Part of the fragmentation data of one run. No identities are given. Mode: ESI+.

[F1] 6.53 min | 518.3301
peak 86.0963 / 4 | peak 104.1088 / 19 | peak 125.0014 / 4 | peak 184.0759 / 100 | peak 185.0796 / 4 | peak 335.2661 / 4 | peak 337.2796 / 29 | peak 479.2251 / 3 | peak 518.3336 / 18

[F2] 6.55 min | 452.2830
peak 83.0875 / 2 | peak 95.0885 / 3 | peak 97.1028 / 2 | peak 98.9851 / 2 | peak 121.1023 / 2 | peak 123.1142 / 2 | peak 135.1180 / 3 | peak 149.1346 / 2 | peak 155.0139 / 5 | peak 173.0211 / 2 | peak 216.0657 / 2 | peak 219.2127 / 3 | peak 237.2213 / 2 | peak 280.2673 / 14 | peak 281.2704 / 3 | peak 311.2621 / 100 | peak 312.2656 / 21 | peak 313.2709 / 2

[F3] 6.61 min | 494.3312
peak 86.0994 / 3 | peak 104.0824 / 2 | peak 104.1080 / 16 | peak 105.1100 / 2 | peak 125.0010 / 6 | peak 184.0758 / 100 | peak 185.0789 / 5 | peak 199.0426 / 1 | peak 219.2098 / 1 | peak 237.2232 / 2 | peak 253.1805 / 3 | peak 258.1136 / 2 | peak 267.1998 / 1 | peak 311.2622 / 6 | peak 312.2652 / 1 | peak 476.3177 / 4 | peak 479.3284 / 1 | peak 494.3292 / 18

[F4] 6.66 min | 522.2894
peak 88.0409 / 6 | peak 95.0862 / 3 | peak 98.9852 / 9 | peak 106.0518 / 5 | peak 109.1026 / 2 | peak 155.0118 / 10 | peak 173.0233 / 14 | peak 184.0763 / 2 | peak 245.2297 / 3 | peak 246.2335 / 3 | peak 263.2397 / 10 | peak 264.2457 / 2 | peak 337.2786 / 100 | peak 338.2813 / 25 | peak 339.2867 / 3 | peak 350.2749 / 11 | peak 351.2784 / 4 | peak 417.2452 / 3

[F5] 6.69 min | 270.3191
peak 156.1764 / 3 | peak 158.1933 / 33 | peak 159.1955 / 3 | peak 270.3191 / 100

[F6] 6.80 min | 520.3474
peak 86.0983 / 3 | peak 104.1087 / 20 | peak 105.1117 / 2 | peak 125.0019 / 5 | peak 184.0760 / 100 | peak 185.0793 / 6 | peak 186.0817 / 1 | peak 258.1140 / 3 | peak 337.2789 / 4 | peak 338.2830 / 1 | peak 481.2414 / 1 | peak 502.3372 / 5 | peak 503.3397 / 1 | peak 520.3477 / 25

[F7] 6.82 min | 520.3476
peak 86.0978 / 3 | peak 104.1087 / 20 | peak 105.1118 / 1 | peak 125.0015 / 6 | peak 184.0763 / 100 | peak 185.0788 / 6 | peak 258.1138 / 3 | peak 337.2801 / 4 | peak 502.3363 / 4 | peak 503.3410 / 1 | peak 520.3478 / 20

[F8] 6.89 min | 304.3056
peak 91.0558 / 66 | peak 92.0596 / 4 | peak 113.0620 / 2 | peak 117.0553 / 3 | peak 137.0613 / 2 | peak 155.1458 / 2 | peak 212.2407 / 100 | peak 213.2443 / 17 | peak 304.3046 / 69

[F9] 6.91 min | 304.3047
peak 65.0418 / 2 | peak 91.0559 / 73 | peak 92.0594 / 3 | peak 113.0616 / 2 | peak 212.2405 / 100 | peak 213.2437 / 10 | peak 302.3181 / 2 | peak 304.3047 / 72

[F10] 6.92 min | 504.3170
peak 93.0739 / 4 | peak 95.0868 / 3 | peak 104.1066 / 3 | peak 107.0850 / 4 | peak 109.1020 / 4 | peak 119.0875 / 6 | peak 123.1178 / 3 | peak 131.0891 / 3 | peak 133.1018 / 5 | peak 149.1341 / 2 | peak 184.0770 / 14 | peak 271.2476 / 3 | peak 332.3022 / 5 | peak 361.2771 / 2 | peak 363.2951 / 100 | peak 364.2985 / 26 | peak 365.3024 / 2 | peak 458.2398 / 3

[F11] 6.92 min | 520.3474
peak 104.1085 / 23 | peak 125.0023 / 7 | peak 135.1189 / 4 | peak 146.9848 / 15 | peak 173.0248 / 4 | peak 184.0762 / 100 | peak 185.0791 / 6 | peak 258.1137 / 3 | peak 265.2582 / 5 | peak 313.2821 / 13 | peak 337.2766 / 4 | peak 339.2947 / 78 | peak 340.2951 / 7 | peak 352.2903 / 4 | peak 459.2545 / 8 | peak 502.3358 / 6 | peak 518.3286 / 6 | peak 520.3475 / 16

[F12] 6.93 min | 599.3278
peak 83.0861 / 1 | peak 95.0871 / 2 | peak 98.9862 / 4 | peak 109.1033 / 1 | peak 111.1187 / 1 | peak 121.1020 / 2 | peak 135.1196 / 2 | peak 155.0126 / 13 | peak 173.0230 / 3 | peak 247.2475 / 3 | peak 261.0396 / 3 | peak 265.2575 / 5 | peak 311.1898 / 1 | peak 317.0684 / 2 | peak 335.0804 / 4 | peak 339.2952 / 100 | peak 340.2981 / 24 | peak 341.2991 / 2

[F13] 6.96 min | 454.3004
peak 83.0876 / 2 | peak 85.1047 / 2 | peak 95.0867 / 1 | peak 98.9880 / 2 | peak 137.1323 / 1 | peak 155.0113 / 4 | peak 173.0241 / 2 | peak 216.0660 / 1 | peak 239.2428 / 3 | peak 240.2439 / 1 | peak 257.2493 / 1 | peak 282.2841 / 13 | peak 283.2875 / 3 | peak 313.2121 / 2 | peak 313.2788 / 100 | peak 314.2831 / 23 | peak 315.2834 / 2 | peak 451.2356 / 1

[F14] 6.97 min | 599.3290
peak 95.0873 / 2 | peak 98.9879 / 5 | peak 104.1117 / 1 | peak 109.1020 / 2 | peak 135.1196 / 1 | peak 155.0131 / 15 | peak 173.0208 / 3 | peak 247.2463 / 2 | peak 261.0388 / 2 | peak 265.2575 / 4 | peak 266.2625 / 1 | peak 317.0672 / 2 | peak 335.0818 / 2 | peak 339.2000 / 1 | peak 339.2953 / 100 | peak 340.2978 / 27 | peak 419.2625 / 2

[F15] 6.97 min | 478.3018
peak 81.0719 / 5 | peak 120.9650 / 6 | peak 195.0075 / 13 | peak 263.2415 / 4 | peak 279.1969 / 5 | peak 306.2848 / 6 | peak 307.2878 / 4 | peak 313.2778 / 30 | peak 314.2843 / 7 | peak 337.2378 / 4 | peak 337.2806 / 25 | peak 338.2838 / 10 | peak 339.2903 / 10 | peak 353.2757 / 6 | peak 415.2299 / 17 | peak 433.2393 / 100 | peak 434.2422 / 18 | peak 435.2506 / 7

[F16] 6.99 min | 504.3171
peak 93.0724 / 5 | peak 95.0870 / 7 | peak 107.0868 / 5 | peak 109.1024 / 4 | peak 121.1024 / 5 | peak 123.1195 / 5 | peak 133.1033 / 4 | peak 135.1188 / 5 | peak 173.0224 / 5 | peak 216.0682 / 6 | peak 289.2578 / 5 | peak 313.2776 / 11 | peak 332.3016 / 22 | peak 333.2993 / 5 | peak 363.2956 / 100 | peak 364.2988 / 30 | peak 365.2747 / 36 | peak 366.2799 / 8

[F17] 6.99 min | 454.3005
peak 98.9839 / 3 | peak 109.1036 / 3 | peak 155.0146 / 6 | peak 216.0636 / 3 | peak 239.2409 / 6 | peak 282.2831 / 17 | peak 313.2231 / 3 | peak 313.2799 / 100 | peak 314.2830 / 26

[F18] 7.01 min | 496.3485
peak 86.0985 / 4 | peak 104.1089 / 20 | peak 105.1116 / 1 | peak 125.0018 / 6 | peak 184.0764 / 100 | peak 185.0795 / 7 | peak 258.1147 / 3 | peak 313.2797 / 5 | peak 314.2837 / 1 | peak 478.3376 / 4 | peak 479.3417 / 1 | peak 496.3482 / 19

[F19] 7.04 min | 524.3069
peak 88.0414 / 5 | peak 98.9863 / 5 | peak 121.1040 / 2 | peak 125.0010 / 3 | peak 135.1188 / 2 | peak 155.0120 / 12 | peak 173.0231 / 11 | peak 184.0762 / 100 | peak 185.0786 / 6 | peak 247.2460 / 2 | peak 265.2567 / 7 | peak 339.2947 / 89 | peak 340.2977 / 22 | peak 341.3005 / 2 | peak 352.2906 / 11 | peak 353.2919 / 3 | peak 419.2644 / 2 | peak 522.3620 / 2

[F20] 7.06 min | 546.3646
peak 86.0991 / 7 | peak 104.1086 / 19 | peak 125.0030 / 6 | peak 146.9832 / 22 | peak 184.0764 / 100 | peak 185.0798 / 7 | peak 207.9997 / 4 | peak 258.1155 / 4 | peak 339.2975 / 25 | peak 340.2939 / 6 | peak 441.2428 / 3 | peak 459.2564 / 11 | peak 460.2630 / 3 | peak 485.2741 / 15 | peak 486.2738 / 4 | peak 528.3442 / 3 | peak 544.3471 / 9 | peak 546.3640 / 27

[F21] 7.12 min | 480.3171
peak 83.0873 / 1 | peak 95.0871 / 2 | peak 97.1025 / 2 | peak 98.9857 / 2 | peak 109.1032 / 2 | peak 121.1037 / 2 | peak 135.1195 / 2 | peak 155.0125 / 4 | peak 173.0246 / 2 | peak 216.0663 / 2 | peak 247.2466 / 2 | peak 265.2566 / 3 | peak 266.2607 / 1 | peak 308.3000 / 16 | peak 309.3032 / 4 | peak 339.2954 / 100 | peak 340.2986 / 26 | peak 341.3011 / 3

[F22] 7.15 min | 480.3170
peak 83.0871 / 1 | peak 95.0870 / 2 | peak 97.1029 / 2 | peak 98.9859 / 2 | peak 109.1030 / 2 | peak 111.1177 / 1 | peak 121.1032 / 3 | peak 135.1182 / 2 | peak 149.1342 / 1 | peak 155.0125 / 4 | peak 173.0245 / 3 | peak 216.0670 / 2 | peak 265.2564 / 4 | peak 308.3005 / 18 | peak 309.3044 / 5 | peak 339.2954 / 100 | peak 340.2990 / 27 | peak 341.3034 / 3

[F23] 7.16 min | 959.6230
peak 104.1078 / 3 | peak 216.0672 / 9 | peak 308.3015 / 3 | peak 337.2010 / 2 | peak 339.2959 / 85 | peak 340.2966 / 18 | peak 419.2687 / 10 | peak 462.3075 / 25 | peak 463.3067 / 5 | peak 480.3178 / 100 | peak 481.3187 / 27 | peak 482.3270 / 6 | peak 485.2752 / 4 | peak 486.2814 / 3 | peak 522.3663 / 9 | peak 524.2795 / 3 | peak 544.3430 / 12 | peak 545.3494 / 5

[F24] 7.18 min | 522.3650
peak 86.0982 / 4 | peak 104.1088 / 20 | peak 105.1122 / 2 | peak 125.0019 / 6 | peak 184.0766 / 100 | peak 185.0797 / 7 | peak 258.1152 / 3 | peak 339.2961 / 5 | peak 340.2996 / 1 | peak 504.3549 / 4 | peak 505.3581 / 2 | peak 522.3647 / 24

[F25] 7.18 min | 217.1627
peak 91.0560 / 11 | peak 93.0726 / 1 | peak 103.0557 / 4 | peak 104.0650 / 3 | peak 115.0557 / 2 | peak 117.0724 / 15 | peak 119.0875 / 100 | peak 120.0907 / 8 | peak 134.0639 / 2 | peak 146.0622 / 1 | peak 146.0977 / 1 | peak 148.0775 / 3 | peak 160.0795 / 2 | peak 162.0934 / 1 | peak 174.0936 / 3 | peak 190.1248 / 3 | peak 202.1271 / 2

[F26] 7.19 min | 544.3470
peak 86.0977 / 4 | peak 104.1089 / 24 | peak 105.1129 / 1 | peak 146.9839 / 14 | peak 184.0770 / 5 | peak 339.2973 / 15 | peak 340.2970 / 3 | peak 441.2511 / 2 | peak 475.2285 / 1 | peak 485.2731 / 100 | peak 486.2752 / 25 | peak 487.2778 / 4 | peak 504.2930 / 1 | peak 504.3555 / 2 | peak 541.3429 / 1 | peak 544.3478 / 20

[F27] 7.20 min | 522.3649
peak 86.0981 / 4 | peak 104.1087 / 20 | peak 105.1117 / 1 | peak 125.0020 / 6 | peak 184.0765 / 100 | peak 185.0804 / 7 | peak 258.1146 / 3 | peak 339.2946 / 4 | peak 340.2992 / 1 | peak 504.3536 / 4 | peak 505.3594 / 2 | peak 522.3643 / 21

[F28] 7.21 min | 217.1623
peak 91.0557 / 10 | peak 103.0554 / 3 | peak 104.0648 / 4 | peak 115.0570 / 3 | peak 117.0724 / 11 | peak 119.0874 / 100 | peak 120.0903 / 7 | peak 134.0621 / 3 | peak 148.0768 / 8 | peak 158.0980 / 3 | peak 160.0793 / 6 | peak 161.0821 / 3 | peak 174.0944 / 9 | peak 175.0997 / 3 | peak 188.1105 / 9 | peak 189.1184 / 3 | peak 190.1268 / 5 | peak 202.1251 / 5

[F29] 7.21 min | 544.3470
peak 104.1099 / 23 | peak 146.9845 / 17 | peak 242.2880 / 2 | peak 321.2479 / 3 | peak 339.2950 / 11 | peak 340.3018 / 4 | peak 361.2794 / 2 | peak 441.2400 / 2 | peak 485.2076 / 6 | peak 485.2724 / 100 | peak 486.2761 / 26 | peak 487.2734 / 5 | peak 504.3532 / 3 | peak 544.3462 / 20

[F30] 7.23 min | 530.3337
peak 93.0698 / 5 | peak 95.0881 / 5 | peak 105.0729 / 5 | peak 107.0882 / 4 | peak 121.1046 / 5 | peak 133.1044 / 8 | peak 173.0242 / 5 | peak 195.0038 / 9 | peak 203.1827 / 6 | peak 216.0676 / 6 | peak 315.2772 / 7 | peak 339.2940 / 23 | peak 340.2977 / 11 | peak 358.3174 / 17 | peak 389.3116 / 100 | peak 390.3138 / 31 | peak 391.2854 / 6 | peak 473.2738 / 14

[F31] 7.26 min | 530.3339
peak 115.0390 / 4 | peak 133.0984 / 5 | peak 176.9974 / 6 | peak 195.0069 / 20 | peak 339.2944 / 100 | peak 340.2961 / 16 | peak 358.3158 / 9 | peak 389.3113 / 21 | peak 390.3141 / 8 | peak 441.2463 / 6 | peak 473.2696 / 5

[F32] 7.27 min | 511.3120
peak 83.0859 / 3 | peak 95.0880 / 2 | peak 98.9853 / 4 | peak 104.1085 / 6 | peak 109.1027 / 2 | peak 121.1027 / 4 | peak 123.1193 / 2 | peak 125.0012 / 2 | peak 135.1214 / 3 | peak 149.1329 / 3 | peak 155.0128 / 12 | peak 173.0233 / 3 | peak 184.0766 / 22 | peak 247.0603 / 4 | peak 265.2587 / 4 | peak 339.2952 / 100 | peak 340.2989 / 26 | peak 341.2991 / 4

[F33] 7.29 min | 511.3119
peak 97.1038 / 3 | peak 98.9874 / 6 | peak 109.1032 / 4 | peak 121.1062 / 3 | peak 135.1212 / 3 | peak 149.1381 / 2 | peak 155.0125 / 13 | peak 173.0246 / 6 | peak 184.0768 / 21 | peak 247.2517 / 2 | peak 265.2562 / 5 | peak 266.2578 / 2 | peak 313.2767 / 2 | peak 339.2943 / 100 | peak 340.2998 / 33 | peak 341.3002 / 3 | peak 493.3535 / 2

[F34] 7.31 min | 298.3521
peak 81.0728 / 1 | peak 156.1770 / 2 | peak 158.1927 / 12 | peak 159.1968 / 2 | peak 184.2087 / 1 | peak 185.2102 / 1 | peak 186.2247 / 12 | peak 187.2281 / 2 | peak 298.3524 / 100

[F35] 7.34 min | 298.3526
peak 156.1761 / 1 | peak 158.1935 / 12 | peak 159.1982 / 1 | peak 184.2095 / 1 | peak 186.2249 / 14 | peak 187.2274 / 2 | peak 298.3524 / 100

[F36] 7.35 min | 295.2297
peak 156.1772 / 10 | peak 158.1939 / 96 | peak 186.2261 / 100

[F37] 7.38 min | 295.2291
peak 137.1042 / 10 | peak 156.1758 / 11 | peak 158.1933 / 100 | peak 186.2262 / 58 | peak 187.2310 / 11

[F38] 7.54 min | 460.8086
peak 89.0610 / 52 | peak 102.0688 / 14 | peak 119.0549 / 13 | peak 121.0663 / 100 | peak 133.0894 / 64 | peak 147.0815 / 41 | peak 165.0972 / 40 | peak 177.1165 / 35 | peak 178.1190 / 14 | peak 186.0905 / 21 | peak 214.1201 / 14 | peak 221.1424 / 15 | peak 247.2067 / 69 | peak 291.2366 / 65 | peak 315.1831 / 25 | peak 363.1871 / 19 | peak 407.2112 / 18 | peak 451.2322 / 26

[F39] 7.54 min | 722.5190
peak 89.0618 / 35 | peak 121.0669 / 14 | peak 133.0878 / 100 | peak 147.0824 / 9 | peak 165.0933 / 17 | peak 177.1156 / 45 | peak 184.0766 / 12 | peak 209.1213 / 11 | peak 221.1427 / 12 | peak 247.2104 / 68 | peak 248.2124 / 14 | peak 273.2262 / 15 | peak 291.2374 / 98 | peak 292.2420 / 24 | peak 335.2642 / 16 | peak 705.4910 / 41 | peak 706.4968 / 19 | peak 722.5169 / 77

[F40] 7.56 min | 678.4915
peak 89.0618 / 33 | peak 121.0671 / 15 | peak 133.0886 / 99 | peak 147.0834 / 12 | peak 165.0949 / 18 | peak 177.1151 / 39 | peak 209.1216 / 11 | peak 221.1436 / 12 | peak 247.2106 / 84 | peak 248.2145 / 18 | peak 273.2263 / 12 | peak 291.2377 / 100 | peak 292.2415 / 22 | peak 335.2648 / 16 | peak 535.3235 / 12 | peak 661.4669 / 37 | peak 662.4692 / 15 | peak 678.4944 / 47

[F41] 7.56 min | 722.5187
peak 89.0616 / 33 | peak 121.0669 / 9 | peak 133.0883 / 94 | peak 134.0917 / 9 | peak 147.0831 / 13 | peak 165.0941 / 16 | peak 177.1158 / 45 | peak 209.1219 / 10 | peak 221.1427 / 13 | peak 247.2104 / 70 | peak 248.2141 / 14 | peak 273.2262 / 11 | peak 291.2373 / 100 | peak 292.2393 / 20 | peak 335.2655 / 19 | peak 705.4894 / 39 | peak 706.4958 / 19 | peak 722.5180 / 74

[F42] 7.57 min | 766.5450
peak 89.0617 / 32 | peak 121.0673 / 11 | peak 131.0724 / 10 | peak 133.0882 / 96 | peak 147.0827 / 11 | peak 165.0936 / 15 | peak 175.0999 / 11 | peak 177.1159 / 42 | peak 221.1427 / 12 | peak 247.2101 / 70 | peak 248.2132 / 12 | peak 273.2266 / 14 | peak 291.2376 / 100 | peak 292.2407 / 19 | peak 335.2654 / 15 | peak 749.5187 / 34 | peak 750.5221 / 16 | peak 766.5455 / 92

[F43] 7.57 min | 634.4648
peak 89.0622 / 28 | peak 121.0672 / 17 | peak 133.0884 / 78 | peak 147.0834 / 10 | peak 165.0939 / 20 | peak 177.1151 / 38 | peak 209.1204 / 10 | peak 221.1432 / 8 | peak 247.2106 / 74 | peak 248.2123 / 11 | peak 291.2380 / 100 | peak 292.2396 / 22 | peak 319.2289 / 9 | peak 335.2652 / 12 | peak 491.2959 / 14 | peak 617.4379 / 34 | peak 618.4415 / 13 | peak 634.4641 / 28

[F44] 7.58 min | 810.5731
peak 89.0619 / 35 | peak 121.0670 / 9 | peak 131.0728 / 10 | peak 133.0882 / 100 | peak 147.0827 / 11 | peak 165.0933 / 15 | peak 175.0998 / 12 | peak 177.1148 / 46 | peak 221.1421 / 12 | peak 247.2101 / 63 | peak 248.2139 / 10 | peak 273.2253 / 13 | peak 291.2373 / 98 | peak 292.2410 / 17 | peak 335.2642 / 15 | peak 793.5443 / 31 | peak 794.5482 / 15 | peak 810.5712 / 98

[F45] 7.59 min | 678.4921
peak 89.0619 / 36 | peak 121.0677 / 18 | peak 133.0882 / 97 | peak 147.0832 / 17 | peak 149.0987 / 8 | peak 165.0941 / 19 | peak 177.1157 / 41 | peak 209.1216 / 12 | peak 221.1421 / 9 | peak 247.2107 / 82 | peak 248.2145 / 15 | peak 273.2263 / 10 | peak 291.2375 / 100 | peak 292.2413 / 25 | peak 335.2655 / 15 | peak 661.4641 / 37 | peak 662.4683 / 16 | peak 678.4911 / 47

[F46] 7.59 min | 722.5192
peak 89.0616 / 36 | peak 121.0668 / 16 | peak 133.0881 / 99 | peak 147.0826 / 14 | peak 165.0941 / 20 | peak 175.0996 / 10 | peak 177.1154 / 45 | peak 209.1209 / 9 | peak 221.1433 / 10 | peak 247.2104 / 75 | peak 248.2142 / 13 | peak 273.2272 / 13 | peak 291.2379 / 100 | peak 292.2411 / 19 | peak 335.2650 / 15 | peak 705.4923 / 39 | peak 706.4969 / 17 | peak 722.5193 / 67

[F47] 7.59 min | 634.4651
peak 89.0616 / 35 | peak 121.0667 / 17 | peak 133.0882 / 81 | peak 147.0829 / 14 | peak 165.0939 / 24 | peak 177.1158 / 36 | peak 209.1212 / 13 | peak 221.1436 / 8 | peak 247.2104 / 76 | peak 248.2138 / 17 | peak 291.2377 / 100 | peak 292.2408 / 19 | peak 335.2643 / 15 | peak 339.2213 / 9 | peak 491.2964 / 14 | peak 617.4388 / 34 | peak 618.4435 / 13 | peak 634.4664 / 33

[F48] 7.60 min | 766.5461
peak 89.0619 / 36 | peak 121.0675 / 12 | peak 131.0722 / 12 | peak 133.0885 / 96 | peak 147.0832 / 16 | peak 165.0943 / 18 | peak 175.1001 / 12 | peak 177.1157 / 50 | peak 221.1436 / 13 | peak 247.2104 / 64 | peak 248.2145 / 11 | peak 273.2267 / 12 | peak 291.2371 / 100 | peak 292.2417 / 21 | peak 335.2635 / 16 | peak 749.5171 / 33 | peak 750.5216 / 13 | peak 766.5463 / 79

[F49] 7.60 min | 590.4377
peak 85.1032 / 7 | peak 89.0620 / 29 | peak 121.0671 / 27 | peak 133.0883 / 81 | peak 147.0834 / 16 | peak 165.0933 / 28 | peak 177.1159 / 34 | peak 209.1216 / 14 | peak 221.1436 / 9 | peak 247.2106 / 90 | peak 248.2143 / 17 | peak 291.2377 / 100 | peak 292.2409 / 23 | peak 335.2644 / 12 | peak 447.2681 / 21 | peak 573.4105 / 41 | peak 574.4138 / 15 | peak 590.4376 / 18

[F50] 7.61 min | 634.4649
peak 89.0619 / 42 | peak 121.0672 / 24 | peak 133.0885 / 91 | peak 147.0829 / 19 | peak 165.0945 / 28 | peak 177.1159 / 39 | peak 209.1216 / 12 | peak 221.1425 / 10 | peak 247.2106 / 93 | peak 248.2137 / 19 | peak 273.2277 / 9 | peak 291.2378 / 100 | peak 292.2417 / 21 | peak 335.2660 / 14 | peak 491.2954 / 14 | peak 617.4382 / 36 | peak 618.4425 / 14 | peak 634.4643 / 28

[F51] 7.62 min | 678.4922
peak 89.0618 / 32 | peak 121.0674 / 16 | peak 133.0883 / 91 | peak 147.0830 / 14 | peak 149.0990 / 8 | peak 165.0944 / 23 | peak 177.1156 / 41 | peak 209.1213 / 13 | peak 221.1423 / 9 | peak 247.2107 / 77 | peak 248.2145 / 16 | peak 273.2256 / 9 | peak 291.2379 / 100 | peak 292.2401 / 23 | peak 335.2644 / 15 | peak 661.4653 / 32 | peak 662.4679 / 14 | peak 678.4916 / 45

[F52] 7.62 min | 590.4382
peak 85.1037 / 7 | peak 89.0621 / 32 | peak 121.0668 / 28 | peak 133.0885 / 82 | peak 147.0832 / 17 | peak 165.0941 / 32 | peak 177.1160 / 30 | peak 209.1207 / 14 | peak 221.1435 / 8 | peak 247.2106 / 91 | peak 248.2138 / 17 | peak 291.2377 / 100 | peak 292.2409 / 22 | peak 335.2650 / 14 | peak 447.2675 / 23 | peak 573.4105 / 36 | peak 574.4150 / 13 | peak 590.4388 / 16

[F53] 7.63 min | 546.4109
peak 85.1028 / 7 | peak 89.0617 / 29 | peak 121.0672 / 40 | peak 133.0887 / 73 | peak 147.0831 / 18 | peak 149.0988 / 7 | peak 165.0942 / 40 | peak 177.1165 / 27 | peak 209.1218 / 16 | peak 247.2106 / 100 | peak 248.2148 / 18 | peak 291.2379 / 89 | peak 292.2419 / 20 | peak 315.1857 / 7 | peak 335.2655 / 10 | peak 403.2412 / 28 | peak 529.3842 / 25 | peak 530.3872 / 9

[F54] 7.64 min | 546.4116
peak 85.1032 / 7 | peak 89.0619 / 36 | peak 121.0673 / 42 | peak 133.0883 / 66 | peak 147.0832 / 17 | peak 149.0989 / 6 | peak 165.0941 / 38 | peak 177.1158 / 25 | peak 209.1214 / 20 | peak 247.2108 / 100 | peak 248.2141 / 19 | peak 291.2383 / 87 | peak 292.2408 / 18 | peak 335.2649 / 8 | peak 403.2393 / 29 | peak 404.2447 / 8 | peak 529.3845 / 24 | peak 530.3890 / 8

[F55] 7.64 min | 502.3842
peak 89.0617 / 38 | peak 121.0668 / 67 | peak 122.0711 / 7 | peak 133.0879 / 59 | peak 135.0829 / 8 | peak 147.0835 / 21 | peak 149.1008 / 7 | peak 165.0937 / 65 | peak 177.1153 / 22 | peak 209.1213 / 21 | peak 247.2107 / 100 | peak 248.2135 / 20 | peak 291.2379 / 81 | peak 292.2408 / 17 | peak 315.1855 / 8 | peak 359.2136 / 49 | peak 360.2181 / 12 | peak 485.3573 / 19

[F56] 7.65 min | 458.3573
peak 89.0619 / 29 | peak 121.0669 / 100 | peak 122.0710 / 8 | peak 133.0882 / 49 | peak 147.0838 / 20 | peak 165.0940 / 70 | peak 166.0970 / 10 | peak 177.1160 / 15 | peak 209.1214 / 27 | peak 247.2101 / 84 | peak 248.2135 / 17 | peak 271.1599 / 8 | peak 291.2365 / 43 | peak 292.2415 / 8 | peak 315.1875 / 71 | peak 316.1890 / 14 | peak 377.1992 / 7 | peak 441.3313 / 8

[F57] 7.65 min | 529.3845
peak 89.0629 / 28 | peak 121.0677 / 58 | peak 133.0893 / 50 | peak 147.0808 / 14 | peak 149.0997 / 12 | peak 163.1161 / 11 | peak 165.0943 / 36 | peak 177.1172 / 19 | peak 184.0770 / 11 | peak 209.1209 / 12 | peak 247.2111 / 100 | peak 248.2148 / 19 | peak 291.2366 / 65 | peak 292.2385 / 14 | peak 353.3140 / 16 | peak 354.3159 / 71 | peak 355.3192 / 19 | peak 359.2122 / 15

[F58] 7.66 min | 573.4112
peak 89.0628 / 39 | peak 121.0673 / 38 | peak 133.0884 / 76 | peak 135.0823 / 10 | peak 147.0829 / 26 | peak 149.0992 / 17 | peak 163.1163 / 11 | peak 165.0942 / 31 | peak 177.1176 / 21 | peak 209.1201 / 14 | peak 221.1444 / 7 | peak 247.2103 / 100 | peak 248.2128 / 19 | peak 291.2387 / 88 | peak 292.2411 / 21 | peak 335.2654 / 9 | peak 403.2403 / 12 | peak 529.3871 / 11

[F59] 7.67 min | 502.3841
peak 85.1036 / 9 | peak 89.0616 / 38 | peak 121.0671 / 70 | peak 133.0885 / 54 | peak 135.0830 / 8 | peak 147.0833 / 22 | peak 149.0993 / 8 | peak 163.1140 / 10 | peak 165.0944 / 53 | peak 177.1149 / 19 | peak 209.1218 / 17 | peak 247.2106 / 100 | peak 248.2134 / 18 | peak 291.2372 / 70 | peak 292.2403 / 14 | peak 359.2142 / 41 | peak 360.2151 / 10 | peak 485.3570 / 17

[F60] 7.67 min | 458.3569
peak 85.1026 / 8 | peak 89.0620 / 24 | peak 121.0670 / 100 | peak 122.0716 / 10 | peak 133.0884 / 43 | peak 147.0829 / 18 | peak 149.0992 / 10 | peak 165.0945 / 62 | peak 177.1166 / 11 | peak 209.1213 / 20 | peak 227.1318 / 8 | peak 247.2106 / 70 | peak 248.2145 / 14 | peak 291.2375 / 37 | peak 292.2382 / 8 | peak 315.1856 / 60 | peak 316.1915 / 9 | peak 441.3310 / 8

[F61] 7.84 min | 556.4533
peak 85.1055 / 9 | peak 89.0619 / 63 | peak 121.0688 / 8 | peak 133.0884 / 100 | peak 169.1996 / 14 | peak 177.1160 / 46 | peak 178.1197 / 8 | peak 184.0777 / 10 | peak 213.2282 / 13 | peak 221.1436 / 8 | peak 257.2511 / 10 | peak 261.2297 / 12 | peak 305.2534 / 13 | peak 371.2344 / 16 | peak 539.4258 / 33 | peak 540.4281 / 14 | peak 543.3943 / 8 | peak 556.4457 / 9

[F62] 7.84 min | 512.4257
peak 85.1029 / 9 | peak 87.0450 / 6 | peak 89.0617 / 84 | peak 117.0942 / 12 | peak 133.0892 / 100 | peak 134.0891 / 7 | peak 169.2003 / 10 | peak 170.2027 / 7 | peak 177.1165 / 55 | peak 221.1422 / 7 | peak 239.1579 / 8 | peak 257.2521 / 21 | peak 261.2256 / 10 | peak 327.2068 / 32 | peak 495.3481 / 8 | peak 495.3967 / 31 | peak 496.3937 / 10 | peak 512.4252 / 6

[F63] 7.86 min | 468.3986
peak 85.1051 / 13 | peak 89.0616 / 100 | peak 121.0669 / 13 | peak 133.0884 / 75 | peak 165.0936 / 15 | peak 169.1971 / 16 | peak 170.2043 / 9 | peak 177.1131 / 37 | peak 257.2524 / 13 | peak 283.1842 / 12 | peak 284.1823 / 10 | peak 411.2847 / 8 | peak 451.3712 / 21

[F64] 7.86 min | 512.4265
peak 85.1032 / 21 | peak 89.0612 / 80 | peak 113.1351 / 15 | peak 133.0887 / 100 | peak 165.0954 / 22 | peak 169.1972 / 15 | peak 177.1146 / 56 | peak 209.1187 / 10 | peak 213.2241 / 16 | peak 257.2502 / 15 | peak 261.2307 / 20 | peak 283.1772 / 11 | peak 305.2514 / 13 | peak 327.2102 / 25 | peak 353.3126 / 28 | peak 359.2146 / 16 | peak 495.4006 / 24 | peak 499.3786 / 16

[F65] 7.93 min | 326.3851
peak 107.0506 / 1 | peak 149.0634 / 1 | peak 184.2085 / 2 | peak 186.2248 / 14 | peak 187.2296 / 2 | peak 326.3848 / 100

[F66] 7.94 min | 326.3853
peak 107.0523 / 1 | peak 149.0629 / 1 | peak 184.2062 / 2 | peak 186.2255 / 21 | peak 187.2278 / 3 | peak 326.3847 / 100

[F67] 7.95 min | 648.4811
peak 89.0620 / 6 | peak 121.0698 / 3 | peak 133.0885 / 20 | peak 147.0806 / 3 | peak 165.0926 / 3 | peak 177.1157 / 11 | peak 184.0770 / 100 | peak 185.0808 / 6 | peak 221.1412 / 3 | peak 261.2256 / 15 | peak 305.2529 / 18 | peak 306.2542 / 8 | peak 309.2818 / 3 | peak 331.2729 / 2 | peak 349.2821 / 2 | peak 631.4517 / 7 | peak 632.4571 / 3 | peak 648.4869 / 5

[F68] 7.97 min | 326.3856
peak 184.2097 / 2 | peak 185.2146 / 1 | peak 186.2254 / 24 | peak 187.2300 / 2 | peak 326.3847 / 100

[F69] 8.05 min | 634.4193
peak 89.0612 / 3 | peak 109.1029 / 10 | peak 133.0901 / 6 | peak 149.1348 / 3 | peak 155.1082 / 7 | peak 173.1213 / 5 | peak 229.1476 / 3 | peak 265.2599 / 5 | peak 308.3028 / 4 | peak 309.2876 / 17 | peak 310.2894 / 4 | peak 339.2946 / 3 | peak 481.2726 / 3 | peak 493.3983 / 100 | peak 494.4017 / 32 | peak 495.4084 / 7 | peak 569.3254 / 5 | peak 616.4091 / 3

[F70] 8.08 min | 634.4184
peak 109.1037 / 11 | peak 133.0883 / 7 | peak 155.1095 / 3 | peak 173.1202 / 9 | peak 184.0759 / 4 | peak 229.1480 / 5 | peak 265.2582 / 8 | peak 309.2856 / 24 | peak 310.2877 / 7 | peak 339.2951 / 5 | peak 437.2466 / 5 | peak 481.2697 / 5 | peak 493.3993 / 100 | peak 494.4039 / 31 | peak 495.4060 / 4 | peak 525.3048 / 3 | peak 569.3289 / 3 | peak 616.4104 / 3

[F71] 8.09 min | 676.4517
peak 89.0610 / 3 | peak 133.0891 / 7 | peak 135.1179 / 1 | peak 177.1149 / 3 | peak 184.0771 / 100 | peak 185.0810 / 8 | peak 186.0830 / 1 | peak 265.2607 / 1 | peak 309.2867 / 22 | peak 310.2886 / 6 | peak 349.1907 / 1 | peak 377.2723 / 2 | peak 393.2183 / 1 | peak 481.2704 / 2 | peak 493.4023 / 2 | peak 525.2966 / 2 | peak 569.3287 / 1 | peak 650.4039 / 1

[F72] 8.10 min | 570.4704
peak 89.0619 / 43 | peak 133.0889 / 100 | peak 134.0907 / 9 | peak 177.1153 / 35 | peak 221.1416 / 5 | peak 309.2851 / 25 | peak 327.2062 / 5 | peak 371.1865 / 5 | peak 371.2362 / 31 | peak 372.2431 / 13 | peak 570.4694 / 6

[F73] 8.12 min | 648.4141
peak 89.0627 / 8 | peak 95.0869 / 5 | peak 133.0869 / 13 | peak 135.1154 / 5 | peak 175.0998 / 5 | peak 177.1161 / 11 | peak 184.0796 / 17 | peak 265.2562 / 13 | peak 305.1643 / 6 | peak 309.2857 / 100 | peak 310.2889 / 12 | peak 349.1898 / 6 | peak 393.2178 / 8 | peak 437.2481 / 7 | peak 467.3809 / 5 | peak 481.2647 / 7 | peak 525.2958 / 9 | peak 569.3295 / 5

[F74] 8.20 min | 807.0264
peak 89.0618 / 5 | peak 133.0881 / 14 | peak 137.0627 / 2 | peak 177.1159 / 6 | peak 221.1445 / 2 | peak 265.2589 / 4 | peak 287.1570 / 3 | peak 309.2852 / 100 | peak 310.2883 / 20 | peak 311.2928 / 4 | peak 349.1924 / 3 | peak 375.2090 / 2 | peak 377.2746 / 3 | peak 419.2356 / 3 | peak 451.3146 / 10 | peak 452.3157 / 4 | peak 481.2695 / 3 | peak 525.3026 / 3

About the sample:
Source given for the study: food metagenome
Instrument: maXis
Preparation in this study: Standard ethanol extraction; C18 reversed-phase UHPLC on a Bruker maXis Impact, positive-mode LC-MS/MS.
This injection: material: Philadelphia cream cheese; method: C18 RP-UHPLC, positive mode, maXis Impact; extract: ethanol
Study: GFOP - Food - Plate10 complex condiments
